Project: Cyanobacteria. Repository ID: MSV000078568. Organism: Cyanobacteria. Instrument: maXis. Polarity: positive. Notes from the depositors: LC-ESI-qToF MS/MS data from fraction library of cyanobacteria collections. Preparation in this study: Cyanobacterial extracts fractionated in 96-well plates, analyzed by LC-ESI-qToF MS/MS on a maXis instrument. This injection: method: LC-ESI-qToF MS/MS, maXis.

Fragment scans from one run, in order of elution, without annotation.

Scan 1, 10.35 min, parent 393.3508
<pre>
(149.0249, 732)
(158.9601, 732)
(200.9731, 480)
(207.0890, 519)
(226.9478, 999)
(254.8880, 746)
(256.9633, 546)
(282.8211, 493)
(319.1846, 533)
(376.1194, 639)
(379.3134, 506)
(391.1807, 466)
(391.2406, 413)
(391.2906, 906)
</pre>

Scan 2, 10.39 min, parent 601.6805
<pre>
(105.0921, 527)
(158.9634, 693)
(174.0450, 569)
(233.9035, 624)
(265.9651, 707)
(266.2118, 527)
(300.1472, 680)
(313.2727, 583)
(321.2571, 680)
(363.9264, 527)
(366.2645, 638)
(407.1932, 680)
(464.3813, 596)
(516.2538, 555)
(529.2504, 583)
(535.3373, 999)
(570.8342, 652)
(572.8706, 638)
(574.2620, 680)
(584.3858, 680)
(586.4173, 707)
(599.4094, 569)
</pre>

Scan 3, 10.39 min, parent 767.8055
<pre>
(158.9608, 625)
(182.9737, 207)
(209.0466, 211)
(217.1175, 396)
(226.9511, 999)
(261.2230, 211)
(264.1547, 224)
(267.1996, 202)
(300.9889, 207)
(365.1396, 216)
(376.2410, 216)
(430.9070, 378)
(463.3100, 224)
(475.3253, 220)
(497.3001, 304)
(498.8979, 427)
(511.2806, 497)
(512.2910, 308)
(522.8252, 220)
(591.4982, 444)
(702.8701, 295)
(765.5319, 480)
</pre>

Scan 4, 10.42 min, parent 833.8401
<pre>
(99.0799, 225)
(155.1033, 270)
(158.9608, 234)
(185.0473, 229)
(220.9310, 220)
(226.9522, 999)
(239.2286, 215)
(362.9142, 234)
(416.1719, 266)
(467.3236, 220)
(467.5215, 215)
(497.3099, 953)
(497.3539, 358)
(498.3032, 325)
(528.2949, 215)
(566.8962, 435)
(626.4184, 225)
(694.5283, 215)
(767.5239, 449)
(769.5302, 325)
(831.5250, 454)
(831.7032, 238)
</pre>

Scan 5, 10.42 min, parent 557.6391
<pre>
(135.0769, 352)
(138.0975, 344)
(184.8871, 344)
(232.1362, 420)
(239.0532, 344)
(264.2679, 453)
(274.1691, 369)
(352.8993, 420)
(354.8818, 352)
(363.1606, 378)
(372.9052, 327)
(406.9167, 336)
(456.8366, 352)
(459.2169, 394)
(486.3439, 336)
(501.4260, 344)
(554.8742, 394)
(555.1429, 386)
(555.3023, 420)
(555.3959, 999)
(555.8759, 445)
(556.0668, 336)
</pre>

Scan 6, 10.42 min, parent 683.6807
<pre>
(125.0447, 480)
(216.1309, 480)
(226.9508, 582)
(287.1513, 480)
(313.2731, 506)
(333.1629, 569)
(335.2179, 544)
(352.7149, 683)
(359.1638, 493)
(384.2595, 619)
(405.1848, 582)
(420.2367, 582)
(486.3746, 810)
(516.8876, 506)
(601.3276, 493)
(613.3306, 556)
(644.4790, 506)
(651.4068, 493)
(663.5034, 556)
(681.3510, 999)
(681.4356, 519)
(681.5573, 569)
</pre>

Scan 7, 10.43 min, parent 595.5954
<pre>
(134.0867, 300)
(155.0687, 571)
(175.1099, 330)
(200.0973, 300)
(264.2632, 338)
(289.9159, 353)
(302.3059, 383)
(317.8147, 375)
(341.3475, 315)
(420.8795, 308)
(448.4172, 300)
(461.7359, 450)
(466.1802, 323)
(485.4536, 308)
(525.2871, 999)
(526.3029, 308)
(528.2828, 315)
(532.3821, 503)
(576.4550, 450)
(592.3375, 308)
(593.3604, 706)
(593.4059, 488)
</pre>

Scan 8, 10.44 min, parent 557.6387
<pre>
(90.9781, 450)
(216.9216, 839)
(218.9159, 520)
(226.9450, 419)
(250.9430, 419)
(264.0838, 899)
(265.9657, 459)
(267.1741, 450)
(310.2030, 480)
(365.2188, 480)
(422.8720, 430)
(432.9183, 419)
(472.4045, 419)
(492.5817, 430)
(512.1267, 470)
(515.3307, 570)
(537.4767, 459)
(543.4100, 480)
(554.3773, 549)
(555.3046, 620)
(555.3512, 580)
(555.3987, 999)
</pre>

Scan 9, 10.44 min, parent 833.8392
<pre>
(226.9523, 999)
(240.9028, 237)
(252.8848, 223)
(265.9624, 219)
(299.0734, 223)
(303.2340, 232)
(409.2121, 223)
(423.2853, 241)
(430.9117, 272)
(463.2510, 241)
(497.3052, 482)
(497.3447, 403)
(542.4422, 241)
(566.8882, 307)
(625.3527, 315)
(634.8660, 280)
(702.8777, 333)
(703.4175, 223)
(745.4462, 254)
(767.5294, 223)
(830.4991, 228)
(831.5184, 403)
</pre>

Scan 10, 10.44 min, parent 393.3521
<pre>
(135.1094, 824)
(149.0237, 682)
(191.9249, 761)
(198.0902, 682)
(207.1068, 761)
(305.1982, 634)
(307.1931, 698)
(345.1852, 571)
(346.7951, 714)
(349.1371, 745)
(367.1988, 603)
(391.1990, 714)
(391.2415, 999)
</pre>

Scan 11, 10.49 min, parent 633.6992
<pre>
(106.0325, 170)
(133.0862, 197)
(156.0760, 190)
(158.9607, 474)
(189.1205, 209)
(193.1254, 280)
(226.9492, 999)
(243.1216, 197)
(269.1546, 269)
(337.1328, 178)
(341.3324, 201)
(357.9013, 190)
(362.9207, 549)
(428.9524, 190)
(430.9147, 853)
(461.2225, 178)
(490.3356, 174)
(498.9046, 269)
(565.2955, 194)
(600.3710, 221)
(631.2704, 190)
(631.4324, 197)
</pre>

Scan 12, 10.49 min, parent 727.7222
<pre>
(96.9269, 463)
(121.0870, 536)
(134.1165, 577)
(184.9816, 412)
(215.0818, 546)
(264.2676, 463)
(278.1165, 505)
(285.1417, 412)
(375.2560, 412)
(425.3337, 433)
(455.8542, 422)
(458.2874, 433)
(522.5869, 546)
(619.3002, 484)
(659.3475, 505)
(685.4369, 804)
(685.4943, 505)
(723.8625, 422)
(724.5288, 422)
(725.2512, 443)
(725.4172, 433)
(725.4970, 999)
</pre>

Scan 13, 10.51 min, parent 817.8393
<pre>
(95.0886, 145)
(169.1014, 115)
(226.9494, 283)
(313.2678, 147)
(315.1089, 117)
(324.0094, 115)
(343.2249, 161)
(360.1072, 117)
(385.1688, 119)
(405.9261, 131)
(411.4810, 122)
(432.9098, 124)
(477.3296, 161)
(497.3096, 999)
(498.3027, 222)
(561.3045, 334)
(562.3032, 204)
(663.2165, 154)
(665.4678, 115)
(800.4095, 154)
(814.0728, 119)
(815.5071, 587)
</pre>

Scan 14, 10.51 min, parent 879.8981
<pre>
(127.0372, 301)
(226.9535, 999)
(265.9623, 307)
(294.9447, 301)
(313.2703, 367)
(320.8741, 295)
(336.9433, 295)
(469.9435, 355)
(497.2992, 409)
(498.3030, 644)
(522.6091, 415)
(577.3471, 331)
(598.3649, 295)
(609.9357, 301)
(610.9237, 361)
(678.7916, 313)
(707.4326, 295)
(793.5045, 903)
(817.5457, 608)
(834.5806, 301)
(861.5846, 301)
(877.5599, 506)
</pre>

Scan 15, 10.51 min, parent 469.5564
<pre>
(116.0502, 388)
(149.0602, 344)
(177.1167, 388)
(198.9956, 388)
(211.0741, 413)
(226.9502, 422)
(265.9575, 560)
(286.0398, 465)
(303.1818, 344)
(337.0346, 379)
(399.2075, 353)
(427.2753, 964)
(427.3226, 336)
(428.2830, 413)
(432.7897, 405)
(466.3200, 465)
(466.4380, 344)
(466.5051, 654)
(466.5362, 999)
(467.3114, 388)
(467.3882, 396)
(467.5351, 999)
</pre>

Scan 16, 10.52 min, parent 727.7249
<pre>
(158.9680, 688)
(164.9205, 588)
(200.9511, 466)
(243.9354, 477)
(252.8860, 511)
(265.9688, 610)
(270.2954, 500)
(277.9742, 488)
(320.8637, 999)
(331.2228, 577)
(382.8684, 544)
(388.8442, 511)
(422.8840, 500)
(433.3114, 488)
(441.3042, 500)
(457.3343, 500)
(471.2526, 544)
(644.4791, 488)
(657.3760, 933)
(680.9809, 555)
(685.4370, 777)
(706.6548, 477)
</pre>

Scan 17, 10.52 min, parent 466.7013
<pre>
(97.0975, 653)
(155.1777, 525)
(158.1562, 500)
(159.1211, 563)
(173.0769, 576)
(185.8841, 486)
(226.9544, 819)
(228.2331, 512)
(240.2360, 500)
(260.9919, 486)
(326.3020, 602)
(383.2734, 563)
(400.2178, 538)
(425.7283, 538)
(427.2774, 999)
(447.4024, 486)
(463.2709, 743)
(463.7736, 807)
(464.1933, 781)
(464.2875, 730)
(464.4677, 486)
(464.7703, 807)
</pre>

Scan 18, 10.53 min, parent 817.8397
<pre>
(127.0417, 119)
(158.9594, 221)
(226.9494, 290)
(293.9887, 106)
(313.2720, 108)
(362.9238, 193)
(363.9345, 143)
(376.1281, 115)
(399.2125, 214)
(415.1984, 126)
(461.0308, 108)
(497.3103, 999)
(498.3067, 249)
(499.3134, 115)
(561.3046, 201)
(655.4882, 113)
(657.4951, 111)
(681.4491, 162)
(736.4547, 117)
(814.5395, 147)
(814.7053, 119)
(815.5139, 793)
</pre>

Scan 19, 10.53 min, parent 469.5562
<pre>
(116.0521, 450)
(133.0840, 300)
(171.1125, 266)
(172.1147, 254)
(200.9539, 242)
(211.0741, 300)
(219.1396, 248)
(226.9526, 277)
(251.1383, 254)
(255.2985, 323)
(268.9591, 219)
(305.1007, 294)
(332.8252, 237)
(345.9136, 271)
(382.1757, 294)
(427.2775, 283)
(441.2624, 214)
(448.7712, 214)
(466.3124, 289)
(466.5384, 595)
(467.4941, 266)
(467.5373, 999)
</pre>

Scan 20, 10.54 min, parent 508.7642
<pre>
(200.0974, 526)
(227.1283, 578)
(229.1869, 515)
(237.1069, 515)
(242.3005, 642)
(257.2989, 452)
(317.6693, 526)
(362.9559, 484)
(371.1614, 526)
(385.2625, 715)
(387.2686, 452)
(422.2307, 442)
(435.2519, 505)
(438.2564, 463)
(460.1938, 494)
(466.4960, 999)
(471.7932, 452)
(475.2887, 515)
(496.2490, 452)
(506.8136, 599)
(507.1989, 526)
(507.2347, 526)
</pre>

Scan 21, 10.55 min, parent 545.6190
<pre>
(135.0839, 583)
(137.0567, 488)
(138.0508, 500)
(192.0240, 690)
(216.9244, 511)
(226.9574, 500)
(236.1214, 488)
(248.1235, 868)
(254.2188, 500)
(276.1560, 476)
(338.0069, 535)
(354.8931, 476)
(388.8442, 488)
(419.2843, 642)
(481.2611, 999)
(482.2686, 488)
(504.2458, 559)
(509.3044, 940)
(509.5361, 523)
(527.3350, 488)
(543.2788, 511)
(543.9118, 547)
</pre>

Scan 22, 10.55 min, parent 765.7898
<pre>
(133.0863, 221)
(161.0973, 230)
(185.0413, 207)
(213.0878, 221)
(226.9510, 999)
(232.9827, 226)
(284.1248, 212)
(331.1828, 216)
(362.9307, 281)
(391.2603, 267)
(430.9140, 331)
(497.3057, 244)
(498.9041, 382)
(509.2646, 727)
(510.2763, 244)
(566.8908, 437)
(634.8904, 478)
(665.3906, 216)
(722.4612, 221)
(732.4158, 253)
(762.4722, 341)
(763.5228, 226)
</pre>

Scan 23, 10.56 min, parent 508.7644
<pre>
(111.0404, 792)
(209.0267, 810)
(221.1440, 827)
(224.1127, 947)
(230.0340, 741)
(269.9911, 810)
(271.1497, 758)
(284.3385, 896)
(313.2730, 741)
(339.2039, 758)
(351.6917, 896)
(427.2608, 827)
(436.8596, 913)
(438.2581, 741)
(449.2896, 878)
(463.2762, 827)
(467.8182, 861)
(472.2526, 792)
(479.2483, 758)
(506.3968, 810)
(506.5599, 896)
(507.2390, 999)
</pre>

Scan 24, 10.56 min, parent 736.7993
<pre>
(158.9600, 404)
(218.9216, 404)
(226.9539, 474)
(294.9327, 414)
(296.9538, 393)
(297.1389, 434)
(329.2449, 434)
(363.2097, 444)
(397.2419, 555)
(427.3800, 393)
(463.9360, 444)
(482.2935, 404)
(484.3405, 414)
(498.9028, 555)
(535.3425, 424)
(537.9193, 414)
(605.9009, 434)
(720.4999, 474)
(733.4730, 737)
(733.5472, 999)
(733.8254, 595)
(734.5443, 434)
</pre>

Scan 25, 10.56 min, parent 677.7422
<pre>
(129.9897, 554)
(133.0766, 590)
(133.1368, 566)
(172.1395, 758)
(216.9008, 662)
(226.9518, 891)
(237.0731, 614)
(239.0898, 554)
(261.0818, 566)
(271.1464, 662)
(279.2627, 602)
(303.1332, 554)
(306.8860, 602)
(393.1284, 602)
(420.2733, 577)
(425.2215, 722)
(471.1248, 626)
(563.3392, 566)
(593.3815, 915)
(613.3350, 794)
(675.4270, 999)
(675.5760, 566)
</pre>

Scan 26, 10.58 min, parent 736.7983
<pre>
(158.9612, 541)
(173.1331, 412)
(184.8900, 403)
(185.0442, 513)
(226.9546, 999)
(237.1070, 394)
(265.9627, 559)
(320.2672, 394)
(362.9277, 412)
(430.9166, 834)
(457.2368, 449)
(464.3109, 403)
(483.3432, 403)
(513.0817, 421)
(531.2170, 440)
(534.4319, 431)
(566.8871, 577)
(574.4772, 870)
(603.3546, 477)
(667.4355, 486)
(733.4300, 477)
(733.5072, 523)
</pre>

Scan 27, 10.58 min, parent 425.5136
<pre>
(138.1350, 760)
(159.0158, 619)
(177.0242, 689)
(187.0035, 703)
(190.0908, 633)
(202.0414, 675)
(209.0182, 619)
(218.9836, 492)
(238.1560, 577)
(245.0898, 534)
(265.1940, 548)
(313.2874, 534)
(344.2174, 563)
(375.1458, 548)
(375.2144, 999)
(383.1685, 534)
(385.2530, 647)
(387.1866, 591)
(407.3466, 928)
(409.2724, 619)
(421.0941, 548)
(423.2359, 703)
</pre>

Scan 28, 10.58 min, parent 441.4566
<pre>
(145.8589, 517)
(217.1062, 505)
(226.9467, 459)
(271.1500, 413)
(275.1123, 517)
(295.1910, 459)
(306.8968, 873)
(351.1960, 563)
(371.1642, 505)
(371.2130, 459)
(373.1091, 448)
(383.7490, 425)
(399.2513, 333)
(438.2348, 413)
(439.2072, 597)
(439.2523, 781)
(439.2828, 701)
(439.3291, 999)
(439.8219, 551)
</pre>

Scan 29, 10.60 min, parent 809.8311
<pre>
(185.0397, 130)
(226.9519, 198)
(265.9615, 116)
(301.0901, 196)
(315.1014, 164)
(371.1639, 135)
(373.1104, 368)
(374.1202, 133)
(385.1851, 142)
(497.3107, 411)
(498.3138, 191)
(499.2551, 145)
(569.3244, 203)
(570.3300, 135)
(680.4354, 153)
(680.4651, 167)
(694.4568, 194)
(721.4494, 999)
(722.4551, 292)
(723.4456, 131)
(791.5242, 201)
(807.5250, 235)
</pre>

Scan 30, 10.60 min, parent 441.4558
<pre>
(175.1419, 625)
(183.0631, 732)
(185.1175, 856)
(258.7152, 625)
(262.1090, 660)
(315.1571, 625)
(327.9400, 750)
(334.1703, 660)
(353.1118, 732)
(354.2381, 732)
(361.1696, 767)
(362.3352, 660)
(370.1944, 750)
(371.1553, 678)
(383.2196, 625)
(399.2452, 642)
(422.4716, 678)
(423.3677, 803)
(438.2328, 999)
(438.4965, 696)
(439.2712, 785)
(439.3510, 678)
</pre>

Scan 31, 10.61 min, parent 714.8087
<pre>
(196.2102, 75)
(234.2300, 75)
(245.2265, 71)
(250.2534, 117)
(262.2537, 999)
(263.2569, 90)
(280.2638, 130)
(281.2638, 85)
(430.9188, 71)
(516.4776, 193)
(518.5055, 70)
(534.3636, 71)
(534.4888, 564)
(535.4901, 253)
(536.4944, 76)
(552.5013, 74)
(587.8704, 72)
(696.5397, 463)
(697.5436, 197)
(698.5460, 74)
(711.4281, 88)
(712.4377, 84)
</pre>

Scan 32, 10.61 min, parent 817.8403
<pre>
(197.1646, 182)
(213.1145, 210)
(220.0835, 223)
(226.9500, 297)
(243.0858, 206)
(252.8791, 210)
(283.2006, 210)
(347.1847, 215)
(372.2146, 182)
(409.1804, 194)
(413.2532, 202)
(491.2937, 194)
(497.3106, 747)
(498.3156, 421)
(543.4767, 198)
(561.2961, 347)
(610.9297, 239)
(625.3444, 227)
(765.6213, 202)
(771.6118, 194)
(815.5203, 999)
(815.6883, 227)
</pre>

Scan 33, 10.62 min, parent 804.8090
<pre>
(163.1472, 98)
(301.1006, 102)
(313.2718, 150)
(373.1049, 104)
(377.2641, 117)
(391.2773, 133)
(415.1685, 159)
(461.3607, 129)
(465.2141, 162)
(513.2806, 113)
(523.5942, 92)
(527.2833, 110)
(553.2946, 107)
(569.3222, 133)
(625.3917, 113)
(721.4506, 283)
(722.4556, 129)
(736.5354, 999)
(737.5389, 402)
(738.5394, 113)
(758.5003, 102)
(802.5380, 89)
</pre>

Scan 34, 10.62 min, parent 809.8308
<pre>
(185.0408, 323)
(226.9540, 247)
(301.0883, 242)
(315.1126, 179)
(344.1403, 237)
(372.1609, 229)
(373.1109, 339)
(497.3060, 426)
(498.3070, 305)
(535.2819, 197)
(554.2971, 221)
(569.3333, 265)
(571.3423, 184)
(640.4122, 192)
(669.4247, 189)
(721.4470, 999)
(722.4559, 247)
(737.5250, 210)
(739.5804, 205)
(791.5229, 245)
(792.5321, 210)
(793.5359, 195)
</pre>

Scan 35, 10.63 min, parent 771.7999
<pre>
(130.1625, 242)
(137.0057, 217)
(157.0824, 221)
(158.9640, 373)
(226.9511, 954)
(229.1456, 324)
(313.2715, 291)
(314.2768, 352)
(335.2733, 299)
(362.9245, 450)
(375.2611, 250)
(430.9124, 352)
(497.3106, 479)
(498.9015, 463)
(515.2842, 999)
(516.2812, 463)
(517.2778, 258)
(518.3146, 225)
(522.5905, 246)
(634.8672, 274)
(726.4979, 315)
(768.8896, 328)
</pre>

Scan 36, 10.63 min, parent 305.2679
<pre>
(124.0945, 644)
(127.0733, 494)
(258.1139, 387)
(262.8827, 408)
(265.1652, 419)
(287.1519, 494)
(303.1104, 999)
</pre>

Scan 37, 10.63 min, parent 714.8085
<pre>
(135.1049, 111)
(139.0417, 109)
(163.1498, 114)
(226.9548, 147)
(250.2493, 172)
(252.2625, 202)
(262.2524, 999)
(263.2520, 490)
(272.2609, 129)
(280.2644, 200)
(504.4881, 113)
(507.1416, 129)
(516.4721, 302)
(517.4757, 155)
(534.4875, 678)
(535.4882, 209)
(536.5007, 123)
(552.5056, 109)
(696.5403, 978)
(697.5430, 572)
(711.4235, 150)
(712.4333, 148)
</pre>

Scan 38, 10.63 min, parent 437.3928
<pre>
(107.9655, 672)
(135.0032, 655)
(162.9059, 947)
(184.8821, 672)
(185.0066, 689)
(233.1138, 637)
(252.8792, 862)
(300.9623, 603)
(303.1894, 637)
(320.8553, 586)
(321.8683, 999)
(371.1632, 603)
(390.1677, 569)
(434.2814, 827)
(435.1158, 655)
(435.2970, 792)
(435.3397, 655)
</pre>

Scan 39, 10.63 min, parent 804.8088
<pre>
(224.1013, 93)
(301.0923, 111)
(313.2711, 93)
(314.2747, 95)
(315.1571, 109)
(335.2207, 93)
(377.2603, 93)
(385.1774, 118)
(392.2935, 103)
(405.1936, 93)
(430.9185, 168)
(457.1896, 97)
(466.5335, 99)
(497.3120, 132)
(508.4239, 103)
(520.6229, 103)
(566.8784, 118)
(597.8551, 101)
(721.4549, 160)
(736.5341, 999)
(737.5339, 583)
(738.5228, 168)
</pre>

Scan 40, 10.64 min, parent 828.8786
<pre>
(178.1698, 208)
(226.9518, 297)
(306.8937, 201)
(313.2794, 256)
(314.2747, 341)
(351.2039, 211)
(387.1362, 232)
(413.2616, 276)
(441.3011, 239)
(442.2962, 218)
(477.2132, 232)
(497.3051, 484)
(498.3101, 331)
(521.2268, 249)
(569.3275, 327)
(663.4072, 709)
(664.4088, 286)
(733.4625, 222)
(745.4509, 999)
(746.4548, 249)
(815.5283, 317)
(816.5403, 225)
</pre>

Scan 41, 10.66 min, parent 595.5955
<pre>
(128.0666, 315)
(158.9683, 357)
(161.1002, 284)
(167.0664, 478)
(171.0582, 290)
(185.8871, 297)
(200.0949, 303)
(226.9548, 400)
(284.3099, 321)
(317.8473, 303)
(320.8611, 418)
(377.2177, 284)
(384.2836, 375)
(459.8704, 315)
(511.3486, 284)
(518.6860, 351)
(562.9060, 351)
(578.4747, 284)
(592.3859, 787)
(592.4547, 400)
(593.3966, 999)
(593.4518, 436)
</pre>

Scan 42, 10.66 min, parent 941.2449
<pre>
(226.9529, 41)
(259.1218, 40)
(264.9222, 37)
(265.9619, 39)
(268.9988, 39)
(294.9452, 37)
(437.8593, 36)
(522.5981, 999)
(523.6019, 499)
(524.6055, 73)
(525.3880, 52)
(541.8359, 39)
(550.7554, 41)
(553.3499, 45)
(605.8993, 36)
(616.8058, 39)
(702.8929, 40)
(736.5284, 108)
(770.8492, 49)
(833.5381, 56)
(879.5843, 74)
(937.5734, 47)
</pre>

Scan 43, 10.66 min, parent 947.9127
<pre>
(137.0197, 80)
(200.9526, 99)
(226.9464, 150)
(265.9562, 103)
(440.9623, 98)
(447.0330, 88)
(476.3702, 85)
(483.3088, 91)
(498.3130, 125)
(522.5932, 101)
(523.6089, 91)
(537.2980, 108)
(538.2954, 83)
(815.4888, 91)
(817.4935, 121)
(817.5328, 127)
(861.5581, 111)
(877.7004, 85)
(879.5858, 999)
(880.5855, 297)
(881.5980, 179)
(901.5788, 158)
</pre>

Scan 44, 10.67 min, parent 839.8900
<pre>
(226.9496, 680)
(233.1911, 102)
(313.2718, 334)
(314.2754, 157)
(319.2597, 157)
(347.2581, 564)
(348.2616, 184)
(349.2701, 120)
(365.2702, 201)
(421.2931, 323)
(421.3294, 155)
(430.9145, 107)
(439.2953, 110)
(498.9016, 107)
(566.8896, 153)
(634.8732, 121)
(659.5269, 315)
(660.5173, 277)
(677.5353, 999)
(678.5370, 373)
(835.5563, 274)
(836.5638, 124)
</pre>

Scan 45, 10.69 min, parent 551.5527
<pre>
(197.9754, 712)
(202.0782, 772)
(214.1147, 696)
(230.9255, 606)
(256.1101, 651)
(267.1775, 742)
(287.1449, 727)
(298.3396, 818)
(303.1475, 682)
(306.1201, 682)
(311.2167, 893)
(327.1439, 682)
(363.1762, 787)
(377.4030, 621)
(418.9168, 606)
(461.2899, 772)
(481.2618, 969)
(481.9753, 666)
(482.2702, 606)
(487.1126, 621)
(549.4950, 757)
(549.5276, 999)
</pre>

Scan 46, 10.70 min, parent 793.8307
<pre>
(151.1127, 216)
(161.0959, 310)
(187.1696, 216)
(226.9478, 303)
(249.1403, 227)
(313.2743, 999)
(314.2776, 272)
(373.1059, 284)
(375.2539, 276)
(377.2507, 212)
(391.2297, 269)
(441.2961, 318)
(442.2901, 310)
(443.1874, 235)
(498.2965, 291)
(537.3065, 719)
(569.3248, 242)
(614.5045, 288)
(632.4969, 276)
(775.5323, 375)
(776.5345, 242)
(791.5309, 329)
</pre>

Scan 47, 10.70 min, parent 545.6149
<pre>
(95.0848, 541)
(110.0844, 494)
(129.0501, 517)
(171.0554, 623)
(207.1842, 987)
(209.0269, 482)
(251.0495, 588)
(279.1400, 541)
(282.3069, 470)
(314.2990, 494)
(343.1367, 588)
(357.2061, 517)
(375.2260, 517)
(481.3158, 517)
(502.4923, 999)
(503.3320, 905)
(507.2799, 564)
(529.4148, 588)
(543.2396, 517)
(543.3973, 846)
(543.5596, 552)
(543.8194, 576)
</pre>

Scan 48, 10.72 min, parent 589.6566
<pre>
(55.0024, 412)
(111.0416, 370)
(141.0476, 356)
(156.0739, 349)
(157.0847, 377)
(171.1153, 510)
(173.0768, 782)
(193.0512, 356)
(261.2227, 475)
(288.2416, 440)
(305.9703, 370)
(313.2674, 775)
(323.1471, 356)
(337.1919, 384)
(463.2956, 363)
(491.4122, 412)
(525.2896, 999)
(556.3770, 363)
(579.3955, 356)
(587.2524, 440)
(587.4332, 573)
(587.5031, 398)
</pre>

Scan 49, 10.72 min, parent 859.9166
<pre>
(315.1586, 40)
(441.2978, 999)
(442.3027, 271)
(443.3016, 101)
(793.5448, 39)
</pre>

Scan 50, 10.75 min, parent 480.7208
<pre>
(166.1623, 74)
(172.1163, 89)
(180.1455, 87)
(228.2360, 70)
(243.2743, 83)
(256.2601, 72)
(256.3172, 123)
(257.2641, 72)
(286.3061, 74)
(347.1771, 70)
(347.2327, 70)
(362.9261, 74)
(424.8713, 110)
(433.3161, 76)
(437.3471, 81)
(441.2421, 72)
(441.2965, 999)
(442.2992, 569)
(463.3712, 76)
(477.2780, 74)
(478.2784, 116)
(478.5327, 78)
</pre>

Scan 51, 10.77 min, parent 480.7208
<pre>
(147.9958, 49)
(150.0970, 48)
(158.1489, 39)
(179.1510, 39)
(189.0881, 44)
(226.9456, 39)
(240.8967, 39)
(242.2852, 46)
(243.2866, 54)
(252.8694, 43)
(254.2827, 43)
(256.2617, 153)
(313.0798, 42)
(393.2710, 51)
(439.2172, 40)
(441.2971, 999)
(442.2989, 393)
(443.3001, 37)
(474.3180, 52)
(478.0437, 27)
(479.2192, 35)
</pre>

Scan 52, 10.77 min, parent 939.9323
<pre>
(171.0763, 25)
(221.9439, 24)
(226.9474, 33)
(265.9578, 30)
(352.9022, 30)
(407.1018, 30)
(474.9118, 24)
(509.3211, 24)
(521.5807, 32)
(522.5959, 999)
(523.5986, 437)
(524.6009, 54)
(525.4062, 25)
(525.5898, 25)
(661.3882, 38)
(662.4011, 24)
(732.8746, 25)
(833.5457, 29)
(881.6757, 40)
(899.5856, 27)
(937.6244, 27)
(937.7205, 31)
</pre>

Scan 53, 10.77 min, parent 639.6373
<pre>
(99.0464, 355)
(145.0982, 319)
(174.0507, 413)
(211.1026, 347)
(213.1114, 384)
(214.1525, 340)
(226.9498, 391)
(255.1049, 304)
(259.1152, 319)
(260.2053, 319)
(300.9310, 435)
(301.2231, 333)
(311.2869, 340)
(363.9349, 347)
(465.2146, 297)
(485.7698, 297)
(502.8756, 319)
(569.3137, 999)
(626.4141, 340)
(628.5772, 304)
(637.4806, 405)
(637.5436, 297)
</pre>

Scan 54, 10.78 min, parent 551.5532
<pre>
(130.1569, 335)
(171.0607, 225)
(184.1090, 237)
(200.9682, 265)
(254.1366, 306)
(276.2224, 283)
(349.2785, 254)
(352.1961, 323)
(395.1949, 289)
(425.1993, 260)
(448.3629, 225)
(481.2679, 999)
(482.2639, 225)
(483.2714, 225)
(491.3197, 260)
(508.5401, 254)
(514.3536, 225)
(531.3685, 248)
(544.8779, 277)
(548.4088, 225)
(549.2944, 237)
(549.3626, 248)
</pre>

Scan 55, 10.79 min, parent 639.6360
<pre>
(162.0181, 435)
(173.1619, 494)
(185.1336, 435)
(226.9490, 455)
(230.0826, 435)
(255.2351, 722)
(261.1304, 475)
(283.2654, 455)
(301.0103, 544)
(333.9518, 455)
(379.9312, 465)
(380.2686, 485)
(430.9215, 524)
(463.1398, 504)
(503.4825, 435)
(513.2639, 445)
(569.3122, 999)
(590.4343, 524)
(623.4546, 455)
(635.9164, 633)
(637.4407, 544)
(637.5204, 494)
</pre>

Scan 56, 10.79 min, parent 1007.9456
<pre>
(130.1623, 91)
(222.9261, 121)
(226.9503, 103)
(227.0715, 111)
(227.9568, 109)
(285.0449, 99)
(436.8686, 121)
(498.8191, 91)
(523.6046, 121)
(605.7617, 97)
(624.4039, 99)
(626.0959, 113)
(674.4706, 91)
(702.8894, 95)
(752.4974, 91)
(833.5298, 123)
(923.3666, 119)
(939.5966, 999)
(940.6007, 537)
(941.5984, 210)
(942.5922, 117)
(1005.8007, 91)
</pre>

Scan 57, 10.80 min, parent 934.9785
<pre>
(158.9656, 62)
(219.1810, 83)
(226.9505, 288)
(312.3022, 62)
(415.1720, 171)
(447.1630, 66)
(471.2382, 185)
(493.2489, 69)
(518.4998, 64)
(520.3969, 68)
(522.5972, 999)
(523.6011, 152)
(527.2952, 148)
(528.2972, 101)
(529.3062, 70)
(564.2322, 64)
(636.3781, 66)
(661.4095, 125)
(662.4066, 150)
(675.3522, 78)
(778.8572, 62)
(931.5893, 65)
</pre>

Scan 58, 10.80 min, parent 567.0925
<pre>
(98.0568, 173)
(117.0297, 180)
(158.9649, 453)
(159.0836, 180)
(160.1192, 197)
(164.1066, 197)
(172.1136, 177)
(226.9487, 999)
(290.1263, 213)
(332.1399, 213)
(362.9258, 626)
(363.9292, 385)
(430.9114, 790)
(432.8609, 209)
(441.2837, 297)
(479.2316, 177)
(498.9015, 297)
(523.3407, 177)
(526.9381, 241)
(548.4658, 237)
(564.3712, 193)
(565.2021, 180)
</pre>

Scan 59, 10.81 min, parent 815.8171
<pre>
(145.0477, 319)
(164.1573, 331)
(226.9519, 599)
(252.8785, 319)
(265.9557, 319)
(341.2236, 437)
(362.9370, 393)
(364.0862, 331)
(369.2601, 319)
(395.1548, 350)
(396.3145, 300)
(399.2087, 437)
(463.2719, 556)
(475.3362, 431)
(497.3037, 999)
(499.3118, 406)
(542.9307, 319)
(561.3026, 425)
(592.4948, 319)
(648.8149, 300)
(813.5579, 456)
(813.6071, 431)
</pre>

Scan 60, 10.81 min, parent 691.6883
<pre>
(171.1489, 343)
(179.1055, 301)
(189.0961, 331)
(191.1234, 373)
(205.0833, 349)
(206.0904, 301)
(226.9502, 620)
(233.0767, 379)
(251.0892, 999)
(269.1017, 319)
(271.0792, 692)
(271.1202, 343)
(407.1615, 427)
(519.2877, 752)
(579.3037, 445)
(580.3039, 307)
(631.4201, 518)
(632.4335, 746)
(688.4754, 403)
(689.3902, 476)
(689.4775, 403)
(689.5214, 482)
</pre>
